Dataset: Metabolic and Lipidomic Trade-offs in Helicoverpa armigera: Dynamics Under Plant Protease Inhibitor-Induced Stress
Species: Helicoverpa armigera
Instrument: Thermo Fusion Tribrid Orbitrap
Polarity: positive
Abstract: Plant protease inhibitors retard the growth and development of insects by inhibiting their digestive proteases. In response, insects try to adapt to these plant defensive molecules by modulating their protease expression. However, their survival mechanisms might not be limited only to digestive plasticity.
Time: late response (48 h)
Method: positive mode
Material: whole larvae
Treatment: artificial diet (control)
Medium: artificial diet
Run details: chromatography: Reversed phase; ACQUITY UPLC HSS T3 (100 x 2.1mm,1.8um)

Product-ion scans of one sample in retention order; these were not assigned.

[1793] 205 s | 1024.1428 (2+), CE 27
86.0959, 2%; 104.1064, 1%; 146.9807, 9%; 184.0720, 9%; 339.2866, 3%; 485.2602, 45%; 486.2635, 5%; 522.3527, 2%; 544.3333, 100%; 545.3367, 13%

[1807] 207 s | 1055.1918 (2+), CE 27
86.0960, 10%; 104.1064, 16%; 146.9807, 14%; 173.4973, 8%; 184.0720, 64%; 198.0875, 6%; 339.2870, 4%; 485.2600, 49%; 486.2632, 7%; 522.3517, 24%; 523.3546, 6%; 544.3332, 100%; 545.3381, 12%; 1065.6737, 5%

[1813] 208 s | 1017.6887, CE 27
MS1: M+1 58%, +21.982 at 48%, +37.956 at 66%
86.0959, 2%; 104.1064, 14%; 124.9989, 1%; 184.0719, 100%; 258.1073, 1%; 478.3255, 5%; 485.2614, 1%; 496.3359, 26%; 504.3408, 2%; 522.3514, 13%

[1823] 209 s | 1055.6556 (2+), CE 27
86.0959, 7%; 104.1065, 10%; 146.9808, 18%; 173.4938, 3%; 173.5031, 13%; 184.0720, 28%; 198.0877, 3%; 339.2868, 7%; 485.2605, 57%; 486.2643, 7%; 522.3515, 11%; 523.3569, 4%; 544.3335, 100%; 545.3370, 19%

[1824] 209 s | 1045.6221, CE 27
86.0960, 6%; 104.1064, 4%; 146.9808, 14%; 184.0720, 100%; 185.0755, 15%; 186.0764, 5%; 339.2869, 6%; 485.2605, 33%; 486.2638, 5%; 522.3520, 7%; 523.3550, 9%; 524.3578, 5%; 544.3336, 29%; 545.3371, 5%

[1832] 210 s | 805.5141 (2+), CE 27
86.0959, 7%; 104.1064, 4%; 146.9808, 30%; 173.4960, 3%; 173.5057, 2%; 339.2868, 10%; 340.2899, 2%; 361.2690, 2%; 485.2603, 83%; 486.2638, 17%; 487.2657, 1%; 544.3334, 100%; 545.3367, 25%; 546.3391, 2%

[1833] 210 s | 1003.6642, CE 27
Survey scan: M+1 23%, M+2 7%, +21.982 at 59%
86.0958, 2%; 104.1062, 2%; 184.0719, 100%; 185.0754, 20%; 186.0764, 5%; 339.2865, 3%; 504.3433, 1%; 505.3446, 2%; 506.3460, 2%; 522.3513, 6%; 523.3551, 8%; 524.2686, 22%; 524.3574, 5%; 525.2700, 2%

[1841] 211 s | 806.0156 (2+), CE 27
86.0959, 8%; 104.1063, 7%; 146.9807, 36%; 148.8402, 2%; 173.4972, 2%; 339.2864, 11%; 340.2897, 4%; 361.2687, 2%; 485.2600, 76%; 486.2634, 37%; 487.2661, 5%; 544.3333, 100%; 545.3366, 59%; 546.3393, 10%

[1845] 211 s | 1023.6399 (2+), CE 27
86.0959, 2%; 104.1063, 5%; 146.9807, 6%; 173.5025, 1%; 184.0720, 5%; 339.2873, 2%; 485.2602, 42%; 522.3510, 1%; 544.3333, 100%; 545.3364, 2%

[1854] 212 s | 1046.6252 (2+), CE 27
86.0959, 8%; 104.1063, 17%; 146.9809, 17%; 173.4997, 8%; 184.0720, 65%; 185.0755, 13%; 485.2603, 60%; 486.2635, 35%; 522.3513, 12%; 523.3548, 25%; 524.3577, 18%; 525.3597, 12%; 544.3333, 100%; 545.3368, 70%

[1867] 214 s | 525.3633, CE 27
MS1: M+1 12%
86.0960, 4%; 87.0993, 1%; 104.1064, 24%; 105.1097, 10%; 106.1099, 2%; 124.9992, 1%; 184.0720, 100%; 185.0755, 53%; 186.0763, 62%; 187.0797, 13%; 340.2903, 3%; 464.2197, 2%; 507.3502, 10%; 525.3605, 17%

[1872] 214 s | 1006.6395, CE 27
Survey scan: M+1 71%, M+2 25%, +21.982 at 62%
86.0959, 3%; 104.1064, 17%; 124.9991, 2%; 184.0720, 100%; 504.3412, 9%; 522.3516, 31%

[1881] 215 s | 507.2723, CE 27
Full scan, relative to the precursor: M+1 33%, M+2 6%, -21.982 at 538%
359.1808, 1%; 507.2678, 100%

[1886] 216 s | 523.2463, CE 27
86.0960, 2%; 104.1065, 25%; 105.1098, 6%; 184.0722, 100%; 185.0754, 23%; 340.2905, 1%; 505.3451, 9%

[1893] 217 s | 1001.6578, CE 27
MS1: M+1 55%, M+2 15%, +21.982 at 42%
86.0959, 2%; 104.1064, 28%; 124.9989, 1%; 184.0720, 100%; 258.1084, 1%; 504.3411, 13%; 522.3515, 62%

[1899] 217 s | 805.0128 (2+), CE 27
86.0960, 6%; 104.1063, 45%; 133.0848, 1%; 146.9807, 12%; 173.4954, 2%; 173.5051, 2%; 339.2864, 4%; 361.2700, 1%; 485.2603, 79%; 486.2631, 7%; 507.2676, 2%; 536.3654, 1%; 544.3335, 100%; 545.3364, 11%

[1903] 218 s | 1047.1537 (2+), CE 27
86.0958, 5%; 104.1063, 51%; 146.9806, 8%; 173.4986, 6%; 184.0719, 32%; 185.0756, 7%; 485.2603, 55%; 486.2637, 15%; 522.3520, 11%; 523.3553, 24%; 524.3570, 24%; 525.3597, 12%; 544.3332, 100%; 545.3363, 32%

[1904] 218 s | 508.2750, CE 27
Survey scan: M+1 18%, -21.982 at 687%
104.1061, 1%; 184.0720, 2%; 508.2714, 100%

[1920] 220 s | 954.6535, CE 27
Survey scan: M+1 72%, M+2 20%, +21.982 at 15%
86.0959, 4%; 104.1064, 45%; 110.1344, 2%; 146.9807, 14%; 238.2945, 2%; 295.1188, 2%; 339.2863, 7%; 405.6579, 2%; 405.6925, 2%; 405.7246, 2%; 421.8646, 2%; 485.2014, 2%; 485.2605, 100%; 544.3333, 72%

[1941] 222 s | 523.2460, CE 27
86.0960, 3%; 104.1065, 31%; 105.1098, 7%; 184.0723, 100%; 185.0754, 24%; 340.2907, 1%; 505.3452, 11%; 523.2429, 1%

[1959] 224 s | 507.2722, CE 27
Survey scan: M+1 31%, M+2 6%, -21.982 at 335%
359.1802, 1%; 507.2680, 100%

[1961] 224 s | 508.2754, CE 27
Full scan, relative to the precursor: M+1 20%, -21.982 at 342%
184.0721, 1%; 336.3232, 1%; 360.1838, 1%; 508.2713, 100%

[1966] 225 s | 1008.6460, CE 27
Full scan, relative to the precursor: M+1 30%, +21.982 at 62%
86.0957, 3%; 104.1063, 30%; 105.1094, 5%; 184.0719, 100%; 185.0756, 18%; 186.0762, 4%; 504.3418, 6%; 505.3442, 6%; 506.3495, 4%; 522.3516, 19%; 523.2415, 10%; 523.3546, 21%; 524.2422, 9%; 524.3578, 16%

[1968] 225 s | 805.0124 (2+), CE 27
86.0959, 7%; 89.0591, 3%; 104.1063, 40%; 146.9808, 11%; 173.5013, 8%; 339.2864, 4%; 407.7379, 2%; 485.2602, 77%; 486.2629, 5%; 507.2692, 4%; 544.3334, 100%; 545.3358, 13%; 1065.6754, 2%; 1311.1241, 2%

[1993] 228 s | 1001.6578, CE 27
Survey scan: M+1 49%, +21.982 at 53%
86.0959, 3%; 104.1063, 27%; 124.9990, 1%; 184.0719, 100%; 258.1075, 1%; 504.3410, 13%; 522.3514, 55%

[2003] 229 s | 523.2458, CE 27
86.0959, 2%; 104.1064, 26%; 105.1097, 6%; 184.0720, 100%; 185.0755, 22%; 340.2906, 1%; 505.3448, 8%; 523.2419, 2%

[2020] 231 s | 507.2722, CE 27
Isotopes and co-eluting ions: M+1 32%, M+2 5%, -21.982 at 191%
359.1801, 2%; 507.2678, 100%

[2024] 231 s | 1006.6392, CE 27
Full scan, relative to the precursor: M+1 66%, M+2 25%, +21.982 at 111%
86.0960, 3%; 104.1063, 25%; 124.9991, 2%; 184.0720, 100%; 504.3415, 10%; 522.3516, 37%

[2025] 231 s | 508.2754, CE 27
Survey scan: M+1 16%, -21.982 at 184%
184.0721, 1%; 336.3231, 2%; 360.1841, 1%; 367.2812, 1%; 508.2713, 100%

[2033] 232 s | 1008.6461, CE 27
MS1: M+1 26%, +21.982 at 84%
104.1065, 29%; 148.8381, 7%; 148.8486, 7%; 148.8582, 5%; 184.0720, 100%; 185.0755, 10%; 186.0765, 9%; 485.2592, 5%; 504.3403, 5%; 522.3519, 12%; 523.2421, 18%; 523.3559, 19%; 524.2456, 11%; 524.3590, 11%

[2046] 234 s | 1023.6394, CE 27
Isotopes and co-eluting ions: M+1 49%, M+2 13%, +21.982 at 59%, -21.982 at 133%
96.9046, 4%; 104.1063, 47%; 140.0027, 4%; 146.9806, 15%; 268.2573, 4%; 339.2873, 10%; 374.1056, 3%; 485.2604, 100%; 544.3335, 85%; 608.2939, 4%; 852.5684, 5%

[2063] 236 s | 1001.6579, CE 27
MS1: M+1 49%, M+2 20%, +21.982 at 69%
86.0958, 2%; 104.1064, 19%; 137.9253, 2%; 145.9489, 2%; 174.8280, 3%; 184.0720, 100%; 325.9006, 2%; 408.3633, 2%; 465.8145, 2%; 478.7460, 3%; 504.3399, 10%; 522.3513, 42%; 712.0933, 2%; 722.6754, 2%

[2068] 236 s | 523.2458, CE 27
86.0960, 2%; 104.1064, 19%; 105.1097, 4%; 184.0722, 100%; 185.0754, 23%; 340.2904, 1%; 505.3450, 7%; 523.2423, 3%

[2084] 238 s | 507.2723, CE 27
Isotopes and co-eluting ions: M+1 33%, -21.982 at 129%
359.1803, 2%; 507.2679, 100%

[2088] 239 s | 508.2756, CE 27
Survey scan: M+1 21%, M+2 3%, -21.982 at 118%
336.3235, 1%; 359.1795, 1%; 360.1836, 1%; 508.2713, 100%

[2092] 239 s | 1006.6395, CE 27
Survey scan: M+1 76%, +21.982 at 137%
78.9002, 2%; 86.0960, 3%; 104.1064, 18%; 124.9987, 3%; 159.1850, 2%; 184.0720, 100%; 407.7318, 3%; 407.7724, 3%; 443.1672, 3%; 504.3422, 8%; 522.3521, 34%; 701.8290, 3%

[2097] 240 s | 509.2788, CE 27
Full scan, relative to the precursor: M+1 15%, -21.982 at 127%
148.8184, 1%; 148.8294, 1%; 148.8407, 1%; 148.8506, 1%; 148.8604, 1%; 184.0720, 1%; 337.3261, 1%; 360.1855, 1%; 361.1873, 1%; 509.2744, 100%

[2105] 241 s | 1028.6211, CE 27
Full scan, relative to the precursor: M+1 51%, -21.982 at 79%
104.1064, 32%; 129.0018, 4%; 139.1824, 4%; 146.9808, 32%; 339.2872, 11%; 408.9846, 5%; 485.2605, 100%; 541.4750, 4%; 544.3335, 69%; 846.8739, 4%; 885.9272, 4%; 930.7441, 4%; 982.8361, 4%; 1017.3893, 4%

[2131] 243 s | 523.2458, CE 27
86.0960, 2%; 104.1064, 20%; 105.1097, 5%; 184.0720, 100%; 185.0755, 24%; 340.2902, 1%; 505.3447, 7%; 523.2419, 7%

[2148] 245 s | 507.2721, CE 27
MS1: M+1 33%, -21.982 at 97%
359.1803, 2%; 507.2681, 100%

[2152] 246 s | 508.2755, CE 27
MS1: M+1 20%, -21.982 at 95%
359.1808, 1%; 360.1837, 1%; 508.2714, 100%

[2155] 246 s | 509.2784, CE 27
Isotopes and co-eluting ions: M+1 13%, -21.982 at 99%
77.9171, 1%; 156.1116, 1%; 361.1861, 1%; 375.8208, 1%; 406.8251, 1%; 406.8582, 1%; 411.3050, 1%; 474.6777, 1%; 509.2743, 100%

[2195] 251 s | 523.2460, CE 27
86.0960, 2%; 104.1064, 19%; 105.1097, 4%; 184.0720, 100%; 185.0755, 23%; 505.3448, 7%; 523.2421, 8%

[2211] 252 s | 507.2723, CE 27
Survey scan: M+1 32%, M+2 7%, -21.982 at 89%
359.1804, 2%; 507.2679, 100%

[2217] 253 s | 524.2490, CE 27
86.0959, 3%; 104.1064, 20%; 105.1097, 5%; 167.9786, 5%; 184.0721, 100%; 185.0756, 37%; 186.0763, 25%; 339.2870, 8%; 463.2166, 13%; 481.2266, 1%; 506.3472, 8%; 524.2428, 9%

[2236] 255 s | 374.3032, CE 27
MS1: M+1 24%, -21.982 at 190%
173.4999, 3%; 374.3000, 100%

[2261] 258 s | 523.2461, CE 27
86.0960, 2%; 104.1064, 19%; 105.1097, 5%; 184.0721, 100%; 185.0755, 23%; 505.3448, 7%; 523.2420, 3%

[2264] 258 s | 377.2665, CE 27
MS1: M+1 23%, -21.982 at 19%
84.0801, 2%; 89.0590, 2%; 97.1006, 2%; 127.1224, 1%; 144.0851, 1%; 291.1721, 1%; 298.8991, 1%; 302.9357, 2%; 330.1547, 1%; 377.2633, 100%

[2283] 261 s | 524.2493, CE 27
86.0958, 3%; 104.1064, 21%; 105.1097, 7%; 167.9789, 4%; 184.0720, 100%; 185.0755, 33%; 185.9895, 1%; 186.0763, 23%; 339.2868, 10%; 463.2165, 11%; 481.2269, 1%; 506.3472, 8%

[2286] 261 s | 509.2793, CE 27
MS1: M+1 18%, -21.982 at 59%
104.1062, 1%; 111.8466, 1%; 130.9693, 1%; 145.9003, 1%; 184.0715, 1%; 346.3018, 1%; 360.1833, 1%; 361.1861, 1%; 406.9581, 1%; 435.5193, 1%; 446.0077, 1%; 448.2244, 2%; 453.2132, 1%; 509.2749, 100%

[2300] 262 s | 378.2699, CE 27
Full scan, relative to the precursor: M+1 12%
80.0179, 6%; 90.8850, 7%; 96.0734, 7%; 133.0850, 7%; 133.8205, 6%; 191.9139, 8%; 355.7333, 7%; 378.2671, 100%

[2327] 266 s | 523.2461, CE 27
86.0960, 2%; 104.1064, 23%; 105.1097, 5%; 184.0720, 100%; 185.0756, 23%; 505.3447, 8%; 523.2418, 3%

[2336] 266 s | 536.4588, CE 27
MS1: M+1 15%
104.1063, 4%; 184.0720, 49%; 219.1728, 4%; 220.1764, 4%; 221.1797, 2%; 247.2391, 4%; 256.2614, 11%; 257.2650, 14%; 258.2681, 10%; 265.2508, 7%; 339.2867, 8%; 357.2970, 2%; 518.3561, 2%; 536.4543, 100%

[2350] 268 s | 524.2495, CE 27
86.0958, 2%; 104.1063, 21%; 105.1097, 5%; 167.9785, 4%; 184.0720, 100%; 185.0754, 22%; 185.9891, 1%; 186.0762, 14%; 339.2867, 9%; 463.2160, 11%; 506.3498, 6%

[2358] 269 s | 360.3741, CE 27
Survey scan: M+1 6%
88.0752, 1%; 106.0856, 1%; 342.3609, 2%; 360.3715, 100%

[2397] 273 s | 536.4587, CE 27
104.1064, 21%; 130.9326, 2%; 184.0720, 79%; 220.1758, 5%; 247.2391, 2%; 256.2610, 12%; 257.2650, 16%; 258.2682, 10%; 265.2510, 7%; 339.2876, 7%; 362.0072, 2%; 426.1874, 2%; 518.3587, 5%; 536.4542, 100%

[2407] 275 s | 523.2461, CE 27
86.0959, 3%; 104.1063, 30%; 105.1097, 6%; 184.0720, 100%; 185.0755, 22%; 340.2897, 1%; 505.3445, 10%; 523.2420, 7%

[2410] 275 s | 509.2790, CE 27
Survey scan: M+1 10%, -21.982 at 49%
81.0606, 1%; 104.1061, 2%; 136.8385, 1%; 184.0721, 1%; 234.8087, 1%; 323.2766, 1%; 330.8925, 1%; 341.3031, 1%; 352.0144, 1%; 361.1859, 1%; 409.0977, 1%; 409.1316, 1%; 453.2116, 1%; 509.2747, 100%

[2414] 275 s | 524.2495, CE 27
86.0957, 1%; 104.1063, 11%; 105.1097, 3%; 167.9784, 1%; 184.0719, 100%; 185.0754, 11%; 186.0760, 7%; 339.2871, 4%; 463.2164, 6%; 506.3510, 5%

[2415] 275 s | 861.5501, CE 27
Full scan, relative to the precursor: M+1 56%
79.9551, 2%; 164.1621, 2%; 331.2280, 2%; 359.1800, 1%; 377.2629, 3%; 407.9655, 2%; 407.9980, 2%; 507.2676, 100%; 522.8274, 2%; 551.6824, 2%; 565.9406, 2%; 784.0459, 2%; 787.4504, 2%
